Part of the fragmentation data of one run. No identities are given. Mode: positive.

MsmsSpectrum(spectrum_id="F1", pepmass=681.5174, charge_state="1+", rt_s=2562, peaks={
    209.1652: 3,
    226.1917: 2,
    326.2806: 3,
    327.2843: 3,
    336.2286: 4,
    337.2321: 4,
    435.3337: 9,
    436.3370: 17,
    437.3402: 2,
    452.3602: 2,
    453.3641: 4,
    454.3471: 2,
    553.4520: 2,
    563.4007: 2,
    644.4949: 2,
    662.5055: 16,
    663.5088: 6,
    681.5184: 100
})

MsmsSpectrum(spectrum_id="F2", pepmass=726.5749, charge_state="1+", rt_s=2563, peaks={
    337.2136: 6,
    338.2145: 7,
    355.2383: 5,
    499.3687: 7,
    564.3843: 5,
    581.4094: 9,
    582.3950: 5,
    595.3888: 4,
    609.4039: 21,
    612.4877: 8,
    670.4537: 7,
    672.4519: 6,
    681.4587: 12,
    682.4935: 25,
    690.4614: 25,
    706.0338: 5,
    708.4725: 100,
    724.3442: 5
})

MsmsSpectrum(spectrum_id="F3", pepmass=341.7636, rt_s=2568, peaks={
    209.1658: 4,
    210.1498: 37,
    211.1531: 28,
    212.1563: 5,
    227.1764: 19,
    228.1602: 6,
    228.1797: 13,
    229.1636: 5,
    268.2254: 4,
    276.7289: 22,
    277.2306: 88,
    277.7321: 100,
    278.2334: 15,
    331.7570: 36,
    332.2585: 68,
    332.7604: 9
})

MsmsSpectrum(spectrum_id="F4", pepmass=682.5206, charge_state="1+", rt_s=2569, peaks={
    209.1652: 3,
    210.1684: 2,
    327.2841: 2,
    336.2286: 2,
    337.2320: 4,
    338.2344: 2,
    435.3336: 4,
    436.3370: 9,
    437.3398: 10,
    453.3639: 2,
    454.3678: 2,
    455.3503: 2,
    554.4547: 2,
    564.4031: 2,
    645.4979: 2,
    663.5084: 15,
    664.5110: 3,
    682.5207: 100
})

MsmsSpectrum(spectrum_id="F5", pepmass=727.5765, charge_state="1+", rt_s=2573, peaks={
    337.2119: 6,
    386.1284: 5,
    498.3643: 13,
    502.2599: 14,
    580.4068: 6,
    585.4684: 3,
    596.3979: 4,
    608.4006: 13,
    612.2959: 6,
    665.4938: 3,
    673.4622: 7,
    682.4719: 3,
    683.5043: 19,
    691.4734: 19,
    709.4843: 100,
    710.4169: 6
})

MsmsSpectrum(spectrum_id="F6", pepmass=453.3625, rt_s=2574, peaks={
    209.1649: 22,
    210.1488: 4,
    226.1914: 10,
    336.2281: 20,
    343.3069: 4,
    417.3226: 3,
    434.3491: 7,
    435.3330: 100
})

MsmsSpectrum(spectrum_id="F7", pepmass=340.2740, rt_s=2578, peaks={
    210.1487: 26,
    227.1752: 18,
    228.1592: 6,
    276.7274: 100,
    277.2292: 9,
    331.2537: 67,
    331.7553: 5
})

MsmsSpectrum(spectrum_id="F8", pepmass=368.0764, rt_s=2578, peaks={
    209.1649: 9,
    236.1244: 4,
    245.1298: 11,
    349.2086: 11,
    349.7099: 5,
    350.0660: 100,
    358.2136: 98,
    358.7151: 41,
    359.2147: 23
})

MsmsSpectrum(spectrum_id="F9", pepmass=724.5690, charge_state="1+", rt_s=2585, peaks={
    260.2523: 6,
    413.4072: 6,
    452.5465: 6,
    460.1289: 6,
    476.1516: 6,
    476.7173: 6,
    498.3651: 10,
    523.5731: 8,
    558.4191: 6,
    608.4056: 16,
    670.4439: 7,
    673.7812: 6,
    680.4572: 8,
    681.4921: 24,
    681.6323: 6,
    689.4623: 29,
    698.7655: 8,
    707.4725: 100
})

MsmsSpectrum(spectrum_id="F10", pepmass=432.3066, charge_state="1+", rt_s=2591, peaks={
    111.0103: 3,
    111.9031: 3,
    155.1072: 3,
    208.9529: 14,
    210.9500: 18,
    318.9219: 8,
    320.9192: 100,
    321.9218: 10,
    322.9162: 70,
    333.2021: 6,
    335.0048: 7,
    386.0872: 7,
    387.0902: 54,
    404.3753: 3,
    414.0797: 22,
    414.2233: 4,
    423.8073: 5
})

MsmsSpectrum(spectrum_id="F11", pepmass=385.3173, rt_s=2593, peaks={
    184.1694: 4,
    193.1387: 6,
    202.1079: 5,
    234.1776: 37,
    284.1862: 4,
    302.1967: 6,
    314.7119: 14,
    315.2131: 4,
    334.7276: 100,
    335.2292: 42,
    335.7310: 10,
    353.2073: 13,
    357.0602: 5,
    367.0915: 4,
    367.2211: 7,
    368.0765: 34,
    368.2549: 4,
    375.7961: 8
})

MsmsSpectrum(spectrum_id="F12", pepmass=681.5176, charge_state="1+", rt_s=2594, peaks={
    209.1654: 6,
    210.1687: 3,
    226.1919: 3,
    326.2810: 3,
    327.2845: 3,
    336.2290: 7,
    337.2324: 7,
    435.3342: 19,
    436.3374: 32,
    437.3406: 5,
    452.3608: 3,
    453.3648: 6,
    454.3475: 5,
    563.4009: 4,
    644.4958: 4,
    662.5062: 35,
    663.5096: 16,
    681.5191: 100
})

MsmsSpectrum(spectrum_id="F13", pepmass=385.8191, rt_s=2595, peaks={
    334.7274: 8,
    335.2291: 27,
    335.7301: 8,
    350.0663: 12,
    353.2074: 8,
    367.2237: 4,
    368.0765: 100,
    368.2163: 4,
    368.2546: 6
})

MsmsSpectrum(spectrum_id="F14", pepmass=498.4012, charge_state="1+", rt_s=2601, peaks={
    216.1232: 14,
    244.2022: 6,
    291.1928: 8,
    337.2121: 31,
    354.2389: 21,
    355.2235: 9,
    372.2858: 7,
    382.2338: 13,
    391.7434: 100,
    392.2448: 34,
    392.7479: 5,
    432.7811: 3,
    436.7218: 3,
    454.3464: 5,
    481.1006: 4,
    481.3020: 21,
    481.3382: 68,
    482.3218: 62
})

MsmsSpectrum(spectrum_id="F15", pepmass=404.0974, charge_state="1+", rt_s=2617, peaks={
    192.0484: 4,
    203.9563: 3,
    210.1492: 4,
    331.7461: 15,
    337.2130: 5,
    338.7351: 7,
    340.7517: 6,
    348.4212: 4,
    353.9081: 3,
    355.2438: 3,
    359.0580: 5,
    384.1119: 4,
    386.0691: 9,
    386.0858: 12,
    386.2367: 16,
    394.7848: 4,
    395.2774: 100,
    395.7787: 13
})

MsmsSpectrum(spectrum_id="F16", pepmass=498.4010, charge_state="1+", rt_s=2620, peaks={
    216.1241: 11,
    254.9164: 5,
    255.1725: 5,
    291.1947: 6,
    337.2133: 12,
    354.2387: 6,
    355.2249: 6,
    391.7449: 100,
    409.0220: 4,
    432.7820: 7,
    435.1364: 10,
    453.3454: 55,
    470.3731: 6,
    480.3091: 15,
    480.3562: 12,
    481.1029: 5,
    481.3397: 38,
    489.3355: 7
})

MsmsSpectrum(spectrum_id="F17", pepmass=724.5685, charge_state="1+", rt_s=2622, peaks={
    337.2118: 4,
    371.3018: 13,
    453.3434: 8,
    471.3539: 16,
    481.3387: 18,
    563.3818: 4,
    580.4397: 4,
    581.3909: 11,
    679.5120: 3,
    689.4965: 5,
    697.5226: 13,
    707.5076: 100
})

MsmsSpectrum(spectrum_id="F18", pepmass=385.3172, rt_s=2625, peaks={
    184.1692: 4,
    193.1384: 7,
    234.1777: 32,
    284.1857: 4,
    302.1964: 6,
    314.7119: 12,
    315.2137: 6,
    334.7276: 100,
    335.2292: 40,
    335.7306: 8,
    353.2067: 12,
    356.7410: 4,
    367.0928: 5,
    367.2218: 5,
    368.0764: 23,
    368.2532: 3,
    375.2938: 5,
    376.2705: 5
})

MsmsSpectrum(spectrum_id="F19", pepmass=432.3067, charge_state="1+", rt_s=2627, peaks={
    208.9532: 15,
    210.9502: 16,
    266.2444: 6,
    314.9788: 5,
    318.9214: 9,
    320.9192: 94,
    321.9225: 9,
    322.9161: 69,
    386.0885: 14,
    387.0904: 100,
    387.1355: 11,
    388.1347: 5,
    403.0636: 5,
    414.0798: 62,
    414.8817: 5,
    415.0640: 7,
    422.8001: 7,
    423.3531: 5
})

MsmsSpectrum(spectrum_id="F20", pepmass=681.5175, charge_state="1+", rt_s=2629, peaks={
    209.1652: 4,
    326.2805: 3,
    327.2841: 3,
    336.2286: 6,
    337.2320: 6,
    435.3336: 12,
    436.3370: 22,
    437.3201: 3,
    452.3601: 3,
    453.3641: 7,
    454.3470: 5,
    553.4521: 3,
    563.4004: 5,
    570.4790: 3,
    644.4949: 5,
    662.5052: 84,
    663.5085: 31,
    681.5181: 100
})

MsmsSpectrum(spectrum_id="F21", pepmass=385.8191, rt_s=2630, peaks={
    184.1696: 4,
    193.1382: 4,
    234.1776: 24,
    254.1748: 9,
    255.1701: 4,
    302.1961: 4,
    314.7121: 10,
    315.2139: 4,
    334.7275: 60,
    335.2293: 43,
    335.7307: 10,
    350.0660: 13,
    353.2070: 10,
    367.2221: 6,
    368.0764: 100,
    368.2162: 4,
    368.2538: 6,
    376.2701: 4
})

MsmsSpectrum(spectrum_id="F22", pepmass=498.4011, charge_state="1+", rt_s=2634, peaks={
    216.1233: 18,
    291.1925: 6,
    298.2007: 7,
    337.2123: 21,
    354.2395: 13,
    355.2369: 17,
    382.2336: 11,
    391.7438: 100,
    392.2456: 42,
    392.7461: 10,
    412.2430: 6,
    432.7832: 10,
    454.3452: 7,
    481.3019: 19,
    481.3390: 98,
    482.0967: 6,
    482.3214: 38,
    490.3348: 7
})

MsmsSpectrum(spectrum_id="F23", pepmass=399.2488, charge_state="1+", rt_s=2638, peaks={
    209.1649: 11,
    214.1435: 12,
    227.1754: 21,
    240.1594: 71,
    270.2121: 15,
    276.7275: 20,
    333.7436: 85,
    337.2119: 39,
    340.2594: 11,
    343.3074: 11,
    347.7412: 22,
    354.2385: 38,
    381.0583: 11,
    381.2649: 13,
    382.2343: 100,
    389.3198: 27,
    389.7954: 12,
    390.2847: 71
})

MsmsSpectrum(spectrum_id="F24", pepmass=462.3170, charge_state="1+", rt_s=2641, peaks={
    245.1870: 3,
    337.2095: 4,
    340.2582: 6,
    389.8112: 11,
    390.3120: 6,
    397.2756: 9,
    397.7785: 4,
    404.2827: 31,
    404.7851: 13,
    444.3373: 4,
    452.8130: 5,
    453.3435: 100,
    453.8452: 37
})

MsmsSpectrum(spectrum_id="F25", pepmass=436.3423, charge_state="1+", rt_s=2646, peaks={
    209.1649: 22,
    210.1489: 18,
    210.1681: 5,
    211.1522: 4,
    226.1914: 50,
    227.1948: 10,
    228.1593: 4,
    309.2534: 4,
    326.2800: 3,
    335.2438: 5,
    336.2281: 100,
    337.2314: 37,
    417.3224: 34,
    418.3257: 18,
    436.3364: 15
})

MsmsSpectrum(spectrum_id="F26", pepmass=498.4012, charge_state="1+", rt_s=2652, peaks={
    153.0310: 4,
    171.8860: 4,
    197.9668: 4,
    216.1243: 11,
    275.8199: 4,
    291.1945: 6,
    337.2132: 5,
    354.2408: 7,
    391.7450: 100,
    420.1288: 5,
    432.7815: 5,
    453.3464: 35,
    469.9261: 4,
    470.3736: 6,
    480.0790: 4,
    480.3568: 13,
    481.3414: 30,
    489.8339: 5
})

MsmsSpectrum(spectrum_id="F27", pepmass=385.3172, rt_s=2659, peaks={
    193.1383: 4,
    234.1776: 24,
    284.1848: 4,
    298.1762: 5,
    302.1960: 4,
    312.2282: 10,
    312.7292: 4,
    314.7121: 9,
    315.2135: 3,
    334.7276: 76,
    335.2292: 28,
    335.7301: 4,
    353.2073: 6,
    367.0923: 3,
    368.0764: 13,
    375.2935: 3,
    375.7597: 100,
    376.2610: 35
})

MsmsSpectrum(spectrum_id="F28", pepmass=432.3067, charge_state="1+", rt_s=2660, peaks={
    184.1502: 5,
    208.9533: 12,
    210.9501: 18,
    228.2832: 5,
    318.9244: 8,
    320.9191: 75,
    321.9217: 8,
    322.9161: 60,
    351.2176: 8,
    386.0887: 8,
    387.0904: 100,
    387.1337: 44,
    387.2234: 6,
    414.0798: 63,
    415.3732: 5,
    417.9756: 5,
    423.8063: 8
})

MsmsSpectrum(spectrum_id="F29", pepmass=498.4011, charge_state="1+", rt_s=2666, peaks={
    216.1239: 18,
    255.1710: 5,
    291.1958: 5,
    337.2137: 18,
    354.2411: 9,
    355.2257: 11,
    391.7451: 100,
    392.2468: 46,
    392.7484: 9,
    409.9728: 4,
    452.9906: 6,
    454.3486: 6,
    480.9876: 4,
    481.3044: 19,
    481.3400: 63,
    481.7369: 5,
    482.3200: 8,
    482.3482: 6
})

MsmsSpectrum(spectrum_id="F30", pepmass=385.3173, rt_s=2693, peaks={
    193.1383: 5,
    202.1074: 3,
    234.1777: 29,
    284.1859: 5,
    302.1954: 5,
    314.7118: 12,
    315.2137: 3,
    334.7276: 100,
    335.2293: 31,
    335.7302: 7,
    353.2077: 7,
    367.0929: 5,
    367.2202: 3,
    368.0765: 28,
    368.2545: 4,
    375.7594: 7
})

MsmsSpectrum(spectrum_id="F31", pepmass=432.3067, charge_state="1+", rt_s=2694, peaks={
    120.0240: 8,
    127.8799: 5,
    202.0292: 5,
    208.9532: 13,
    210.9501: 16,
    248.2559: 4,
    304.9643: 4,
    310.0683: 5,
    318.9219: 16,
    320.9193: 100,
    321.9235: 8,
    322.9160: 56,
    335.0011: 6,
    380.2843: 4,
    386.0862: 11,
    387.0905: 71,
    387.1348: 10,
    414.0797: 95
})

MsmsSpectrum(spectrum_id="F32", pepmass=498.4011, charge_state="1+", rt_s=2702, peaks={
    159.0650: 6,
    216.1232: 27,
    279.7524: 5,
    291.1937: 11,
    337.2122: 23,
    354.2395: 12,
    355.2243: 6,
    382.2332: 13,
    391.7434: 100,
    392.2456: 55,
    392.7482: 11,
    433.2865: 5,
    454.3451: 9,
    481.1025: 7,
    481.3020: 21,
    481.3379: 49,
    482.2861: 6,
    482.3422: 12
})

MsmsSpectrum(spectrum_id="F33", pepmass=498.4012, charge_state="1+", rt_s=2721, peaks={
    193.1328: 6,
    216.1242: 14,
    233.2216: 6,
    270.0241: 6,
    291.1949: 11,
    313.7016: 6,
    319.3722: 7,
    336.2140: 6,
    337.2132: 7,
    354.2389: 9,
    391.7453: 100,
    430.8750: 6,
    453.3452: 43,
    454.3201: 7,
    470.3715: 8,
    480.0743: 10,
    480.3580: 10,
    481.3406: 28
})

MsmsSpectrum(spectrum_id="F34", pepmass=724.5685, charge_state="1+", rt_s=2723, peaks={
    341.2422: 19,
    351.0180: 7,
    363.8882: 7,
    372.7519: 7,
    385.2676: 12,
    387.7611: 7,
    391.4391: 7,
    402.4090: 8,
    423.3215: 18,
    453.3382: 7,
    467.3466: 13,
    506.1042: 19,
    523.1121: 33,
    524.1174: 100,
    541.3470: 16,
    609.4148: 7,
    679.4128: 8,
    692.3250: 7
})

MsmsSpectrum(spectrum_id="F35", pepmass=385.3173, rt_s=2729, peaks={
    193.1387: 6,
    226.1440: 4,
    234.1777: 27,
    284.1850: 5,
    302.1964: 7,
    314.7122: 11,
    315.2132: 5,
    334.7277: 100,
    335.2293: 38,
    335.7303: 8,
    353.2071: 42,
    362.7695: 4,
    367.0926: 7,
    367.2220: 10,
    368.0765: 35,
    368.2539: 5,
    375.7594: 7,
    376.2701: 4
})

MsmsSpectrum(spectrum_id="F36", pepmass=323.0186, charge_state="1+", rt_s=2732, peaks={
    251.0339: 16,
    295.0237: 22,
    304.0241: 73,
    305.0275: 20,
    305.2224: 4,
    323.0187: 100
})

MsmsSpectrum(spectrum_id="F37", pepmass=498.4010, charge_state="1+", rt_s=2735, peaks={
    216.1240: 15,
    291.1938: 7,
    298.2038: 7,
    337.2125: 15,
    354.2388: 10,
    355.2239: 10,
    382.2339: 6,
    391.7450: 100,
    392.2469: 48,
    392.7494: 11,
    432.7852: 4,
    433.2856: 5,
    454.3513: 5,
    481.1045: 5,
    481.3032: 18,
    481.3402: 47,
    482.2879: 6,
    482.3461: 6
})

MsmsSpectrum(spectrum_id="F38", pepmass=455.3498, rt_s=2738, peaks={
    209.1650: 25,
    210.1490: 4,
    210.1682: 23,
    211.1522: 5,
    211.1716: 3,
    226.1915: 7,
    227.1949: 7,
    327.2804: 4,
    336.2284: 7,
    337.2316: 19,
    338.2342: 6,
    418.3256: 5,
    435.3329: 4,
    436.3362: 100,
    437.3391: 61,
    455.3492: 39
})

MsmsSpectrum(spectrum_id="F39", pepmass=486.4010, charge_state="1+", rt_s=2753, peaks={
    184.1700: 9,
    210.1489: 7,
    245.1859: 8,
    259.2021: 6,
    302.1959: 7,
    303.1992: 10,
    337.2123: 50,
    338.2148: 21,
    354.2375: 7,
    355.2229: 63,
    356.2270: 10,
    369.2381: 13,
    441.1069: 8,
    450.3150: 18,
    454.2905: 12,
    454.3269: 12,
    468.3050: 100,
    469.3096: 34
})

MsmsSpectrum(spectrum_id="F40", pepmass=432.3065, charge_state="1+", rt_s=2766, peaks={
    117.9953: 4,
    175.8531: 4,
    208.9533: 10,
    210.9499: 13,
    212.8958: 4,
    215.0931: 3,
    268.0009: 4,
    286.1872: 4,
    318.9217: 7,
    320.9192: 64,
    321.9222: 9,
    322.9160: 40,
    333.2054: 4,
    376.9333: 3,
    386.0882: 6,
    387.0905: 63,
    391.7261: 7,
    414.0801: 100
})

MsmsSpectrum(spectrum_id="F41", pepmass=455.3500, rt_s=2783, peaks={
    209.1649: 24,
    210.1488: 6,
    210.1682: 25,
    211.1522: 6,
    226.1914: 8,
    227.1948: 6,
    336.2282: 7,
    337.2316: 20,
    338.2343: 6,
    391.3167: 5,
    418.3256: 7,
    435.3330: 4,
    436.3364: 100,
    437.3391: 68,
    445.8427: 16,
    455.3495: 30
})

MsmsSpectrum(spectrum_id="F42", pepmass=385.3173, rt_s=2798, peaks={
    184.1696: 4,
    193.1385: 8,
    234.1776: 33,
    284.1855: 5,
    302.1963: 5,
    314.7118: 10,
    315.2134: 3,
    334.7276: 100,
    335.2292: 36,
    335.7299: 6,
    353.2070: 5,
    367.0914: 4,
    368.0764: 23
})

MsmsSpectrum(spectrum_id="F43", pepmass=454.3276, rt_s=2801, peaks={
    209.1650: 23,
    210.1490: 7,
    226.1915: 7,
    336.2282: 16,
    389.8120: 3,
    390.3137: 4,
    417.3227: 4,
    435.3332: 100,
    436.3369: 14,
    444.3382: 8,
    444.8398: 10
})

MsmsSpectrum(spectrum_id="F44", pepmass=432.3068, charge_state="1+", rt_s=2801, peaks={
    320.9191: 19,
    322.9161: 17,
    386.0875: 3,
    387.0901: 28,
    414.0799: 100
})

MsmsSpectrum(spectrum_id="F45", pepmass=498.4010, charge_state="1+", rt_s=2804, peaks={
    216.1242: 15,
    291.1948: 9,
    298.2023: 5,
    337.2152: 9,
    354.2409: 8,
    355.2252: 9,
    369.2187: 12,
    382.2349: 11,
    391.7451: 100,
    392.2469: 34,
    392.7483: 8,
    453.3441: 6,
    454.3477: 6,
    481.1077: 5,
    481.3043: 21,
    481.3405: 44,
    481.7388: 6,
    482.3454: 5
})

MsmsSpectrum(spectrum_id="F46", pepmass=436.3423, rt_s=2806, peaks={
    209.1649: 21,
    210.1489: 20,
    210.1682: 4,
    211.1522: 3,
    226.1914: 45,
    227.1949: 10,
    228.1593: 4,
    335.2440: 5,
    336.2280: 100,
    337.2314: 34,
    417.3224: 31,
    418.3255: 15,
    436.3364: 12
})

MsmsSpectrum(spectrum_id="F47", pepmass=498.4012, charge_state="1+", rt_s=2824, peaks={
    144.0796: 5,
    175.2245: 5,
    204.0861: 5,
    216.1231: 10,
    353.2474: 5,
    354.2409: 9,
    391.7449: 100,
    422.2911: 8,
    440.7585: 5,
    453.3459: 43,
    480.3653: 9,
    481.3411: 33,
    488.8471: 24,
    489.3464: 15
})

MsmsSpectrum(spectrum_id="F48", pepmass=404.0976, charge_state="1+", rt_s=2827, peaks={
    115.8916: 5,
    120.0239: 5,
    203.1685: 5,
    212.1237: 6,
    227.1754: 6,
    235.1487: 6,
    270.2272: 7,
    331.7462: 15,
    337.2113: 6,
    341.1952: 6,
    359.0604: 16,
    368.0384: 5,
    371.2430: 18,
    372.2477: 19,
    386.0658: 15,
    386.0840: 8,
    386.2358: 15,
    395.2776: 100
})

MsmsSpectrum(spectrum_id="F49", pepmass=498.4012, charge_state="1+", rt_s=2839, peaks={
    216.1240: 17,
    291.1951: 8,
    321.8769: 4,
    337.2133: 16,
    355.2270: 5,
    369.2195: 7,
    382.2338: 8,
    391.7452: 100,
    392.2467: 48,
    392.7501: 5,
    441.2723: 4,
    481.0823: 6,
    481.3036: 16,
    481.3404: 43,
    482.0619: 7,
    482.2926: 5,
    482.3228: 6,
    482.3405: 5
})

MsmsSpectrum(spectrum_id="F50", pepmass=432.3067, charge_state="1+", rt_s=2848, peaks={
    210.9500: 5,
    320.9193: 18,
    321.9229: 3,
    322.9161: 15,
    387.0907: 16,
    414.0800: 100
})

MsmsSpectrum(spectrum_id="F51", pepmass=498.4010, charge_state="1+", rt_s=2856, peaks={
    167.1771: 6,
    216.1227: 14,
    231.2370: 6,
    244.2016: 7,
    246.7213: 6,
    255.1719: 7,
    291.1925: 10,
    337.2094: 10,
    391.7435: 100,
    446.9698: 6,
    452.3581: 6,
    453.3433: 46,
    470.4272: 6,
    475.7383: 6,
    480.1267: 9,
    480.3562: 11,
    481.0837: 10,
    481.3378: 39
})

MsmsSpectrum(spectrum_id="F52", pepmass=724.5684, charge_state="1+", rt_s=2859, peaks={
    341.2431: 3,
    423.3232: 5,
    505.1026: 18,
    506.1058: 44,
    523.1135: 43,
    524.1164: 100,
    616.1711: 24,
    706.2023: 7
})

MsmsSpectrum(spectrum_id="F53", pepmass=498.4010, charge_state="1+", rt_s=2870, peaks={
    216.1237: 23,
    291.1946: 5,
    298.2030: 5,
    337.2135: 10,
    354.2393: 6,
    355.2253: 7,
    382.2358: 7,
    391.7449: 100,
    392.2467: 52,
    392.7489: 10,
    432.7838: 4,
    476.3126: 5,
    481.0828: 4,
    481.3051: 17,
    481.3402: 33,
    482.0655: 6,
    482.2908: 5,
    482.3436: 5
})

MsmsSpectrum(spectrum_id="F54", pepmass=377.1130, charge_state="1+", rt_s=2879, peaks={
    321.0506: 13,
    331.0713: 18,
    349.0817: 100,
    377.1132: 42
})

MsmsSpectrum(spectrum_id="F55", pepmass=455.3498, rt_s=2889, peaks={
    209.1649: 27,
    210.1489: 7,
    210.1682: 27,
    211.1521: 5,
    226.1914: 7,
    227.1949: 7,
    336.2282: 7,
    337.2316: 20,
    338.2341: 7,
    418.3255: 5,
    419.3292: 3,
    435.3324: 4,
    436.3364: 100,
    437.3390: 76,
    455.3494: 30
})

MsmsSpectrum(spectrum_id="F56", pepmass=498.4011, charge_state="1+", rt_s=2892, peaks={
    150.9371: 6,
    163.1954: 6,
    216.1230: 23,
    275.0434: 6,
    276.1429: 5,
    291.1928: 8,
    345.8673: 6,
    354.2348: 7,
    362.0584: 5,
    388.0333: 6,
    391.7433: 100,
    416.0512: 5,
    447.0558: 6,
    453.3438: 85,
    480.1277: 8,
    480.3528: 8,
    481.1105: 6,
    481.3383: 28
})

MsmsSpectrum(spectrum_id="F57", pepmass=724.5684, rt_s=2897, peaks={
    341.2420: 7,
    372.7010: 3,
    385.2690: 4,
    423.3206: 6,
    467.3459: 4,
    505.1018: 12,
    506.1049: 25,
    523.1127: 49,
    524.1157: 100,
    616.1723: 12,
    706.2060: 5
})

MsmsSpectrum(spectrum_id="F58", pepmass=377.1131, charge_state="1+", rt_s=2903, peaks={
    321.0506: 13,
    331.0713: 18,
    349.0818: 100,
    377.1132: 39
})

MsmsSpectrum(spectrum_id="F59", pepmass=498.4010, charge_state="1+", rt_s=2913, peaks={
    216.1229: 19,
    272.1967: 6,
    291.1923: 5,
    298.2014: 10,
    337.2115: 26,
    354.2379: 15,
    355.2224: 18,
    382.2332: 14,
    391.7429: 100,
    392.2449: 48,
    392.7479: 9,
    432.7800: 6,
    454.3438: 7,
    463.2900: 8,
    481.0995: 7,
    481.3016: 61,
    481.3373: 55,
    482.2855: 11
})

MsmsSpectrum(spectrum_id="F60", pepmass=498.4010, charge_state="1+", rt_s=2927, peaks={
    126.0402: 5,
    148.1124: 5,
    185.9785: 6,
    193.8557: 5,
    216.1233: 11,
    341.8367: 5,
    345.9113: 5,
    347.9336: 5,
    361.0877: 5,
    365.8543: 5,
    371.3029: 5,
    388.3870: 5,
    391.7435: 100,
    453.3430: 30,
    480.1285: 12,
    480.3542: 11,
    481.3380: 27,
    498.3994: 5
})

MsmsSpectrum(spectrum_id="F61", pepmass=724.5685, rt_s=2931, peaks={
    201.0198: 4,
    220.2388: 4,
    226.0126: 4,
    293.1667: 4,
    423.3187: 7,
    434.9979: 5,
    447.7102: 5,
    450.2121: 5,
    491.5197: 4,
    505.1018: 16,
    506.1066: 34,
    523.1133: 52,
    524.1174: 100,
    528.1906: 4,
    616.1708: 36,
    688.3524: 8,
    706.4570: 6,
    722.5627: 4
})

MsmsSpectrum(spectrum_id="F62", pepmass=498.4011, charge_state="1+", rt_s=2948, peaks={
    216.1227: 21,
    280.8982: 3,
    291.1929: 7,
    298.2001: 5,
    310.2954: 4,
    337.2122: 9,
    354.2383: 5,
    355.2223: 9,
    382.2335: 8,
    391.7431: 100,
    392.2449: 51,
    392.7470: 9,
    481.0986: 4,
    481.3006: 15,
    481.3379: 24,
    482.0610: 5,
    482.2839: 4,
    482.3404: 5
})

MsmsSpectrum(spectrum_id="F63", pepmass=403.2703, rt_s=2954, peaks={
    337.2122: 3,
    338.2155: 4,
    339.2183: 16,
    369.2383: 8,
    370.2418: 11,
    371.2443: 100,
    385.2600: 5
})

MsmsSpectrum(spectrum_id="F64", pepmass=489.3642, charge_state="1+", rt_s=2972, peaks={
    139.0142: 5,
    144.1795: 4,
    182.9153: 4,
    183.0891: 4,
    222.1114: 4,
    222.7430: 5,
    242.7866: 5,
    284.1260: 4,
    291.3029: 4,
    313.8563: 4,
    328.0012: 4,
    337.2024: 7,
    369.2321: 5,
    399.2510: 12,
    401.2646: 100,
    463.0961: 4,
    471.0822: 13,
    471.2122: 4
})

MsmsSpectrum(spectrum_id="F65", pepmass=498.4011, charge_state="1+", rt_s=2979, peaks={
    216.1243: 20,
    255.1726: 5,
    284.6842: 6,
    291.1942: 9,
    337.2101: 11,
    354.2396: 5,
    355.2232: 6,
    382.2357: 7,
    391.7451: 100,
    392.2469: 39,
    392.7471: 9,
    451.1036: 3,
    454.1026: 5,
    462.9843: 4,
    481.1321: 27,
    481.3054: 15,
    481.3400: 26,
    482.3457: 7
})

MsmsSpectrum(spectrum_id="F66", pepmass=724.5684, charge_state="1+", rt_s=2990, peaks={
    193.1625: 7,
    210.9982: 6,
    341.2439: 11,
    343.8605: 7,
    385.2693: 11,
    423.3236: 15,
    433.8632: 6,
    467.3475: 7,
    506.1078: 30,
    523.1140: 44,
    524.1172: 100,
    541.3506: 8,
    581.9506: 6,
    595.6506: 8,
    616.1719: 82,
    617.1742: 15,
    679.4138: 9,
    698.8079: 7
})

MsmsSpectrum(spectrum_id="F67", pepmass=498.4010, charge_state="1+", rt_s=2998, peaks={
    131.1011: 4,
    216.1241: 10,
    222.1973: 4,
    244.2017: 6,
    281.0410: 3,
    291.1952: 6,
    319.9125: 4,
    355.8322: 4,
    363.4152: 3,
    391.7451: 100,
    405.0812: 10,
    432.7841: 6,
    451.5455: 4,
    453.3469: 29,
    471.5076: 4,
    480.1292: 94,
    480.3582: 9,
    481.3403: 22
})

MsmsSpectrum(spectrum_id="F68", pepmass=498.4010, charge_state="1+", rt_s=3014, peaks={
    216.1241: 23,
    284.6839: 7,
    291.1943: 7,
    291.6964: 6,
    337.2137: 15,
    354.2417: 5,
    382.2359: 5,
    391.7452: 100,
    392.2469: 49,
    392.7485: 8,
    398.7342: 10,
    404.7524: 5,
    432.7844: 9,
    481.1302: 10,
    481.3049: 17,
    481.3397: 27,
    482.2890: 6,
    482.3466: 8
})

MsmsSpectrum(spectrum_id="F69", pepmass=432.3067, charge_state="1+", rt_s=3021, peaks={
    208.9537: 4,
    210.9499: 4,
    318.9229: 3,
    320.9194: 26,
    321.9218: 5,
    322.9161: 19,
    387.0903: 34,
    414.0800: 100,
    415.0820: 4
})

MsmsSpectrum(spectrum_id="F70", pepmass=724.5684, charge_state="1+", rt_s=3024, peaks={
    224.9969: 8,
    312.3854: 6,
    341.2448: 14,
    402.9041: 7,
    423.3217: 19,
    505.1057: 12,
    506.1065: 26,
    523.1140: 46,
    524.1173: 100,
    582.6146: 6,
    616.1713: 40,
    624.4249: 8,
    631.1503: 7,
    679.4076: 8,
    680.0129: 14,
    680.5162: 29,
    682.3854: 7,
    711.5092: 8
})

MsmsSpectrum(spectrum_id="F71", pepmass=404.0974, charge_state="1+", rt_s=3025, peaks={
    338.2160: 6,
    339.2185: 6,
    340.2207: 15,
    369.2366: 4,
    370.2419: 16,
    371.2445: 43,
    372.2469: 100,
    386.0698: 4,
    386.2626: 4,
    395.2784: 9
})

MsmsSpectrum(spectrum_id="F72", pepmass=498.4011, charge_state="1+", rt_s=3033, peaks={
    201.0622: 5,
    216.1237: 16,
    234.0384: 5,
    244.2025: 6,
    264.0033: 5,
    291.1944: 7,
    334.1365: 5,
    337.2181: 6,
    369.8974: 5,
    383.2546: 9,
    391.7447: 100,
    398.7348: 6,
    453.3453: 53,
    470.3734: 8,
    480.1289: 59,
    480.3491: 5,
    481.1046: 6,
    481.3405: 32
})

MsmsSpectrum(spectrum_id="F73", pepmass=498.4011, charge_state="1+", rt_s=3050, peaks={
    216.1239: 20,
    291.1937: 8,
    291.6973: 6,
    299.3257: 4,
    337.2144: 18,
    354.2403: 8,
    355.2248: 9,
    382.2341: 11,
    391.7452: 100,
    392.2466: 49,
    398.7295: 4,
    404.7521: 5,
    432.7856: 8,
    463.2935: 5,
    481.1334: 7,
    481.3044: 27,
    481.3401: 25,
    482.3467: 5
})

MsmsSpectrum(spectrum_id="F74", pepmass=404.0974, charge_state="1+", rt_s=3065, peaks={
    287.0793: 3,
    337.2110: 5,
    338.2169: 5,
    339.2179: 9,
    340.2213: 11,
    359.0596: 3,
    359.2065: 14,
    370.2416: 17,
    371.2442: 70,
    372.2471: 100,
    386.0674: 8,
    386.2644: 4,
    395.2770: 16
})

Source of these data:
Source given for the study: environmental samples
Acquired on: LTQ Orbitrap Velos Pro
Sample: treatment: DBNPA biocide; microcosm type: abiotic; setting: East Elk stream; material: stream water; time: day 21; health: hydraulic fracturing unimpacted
Title: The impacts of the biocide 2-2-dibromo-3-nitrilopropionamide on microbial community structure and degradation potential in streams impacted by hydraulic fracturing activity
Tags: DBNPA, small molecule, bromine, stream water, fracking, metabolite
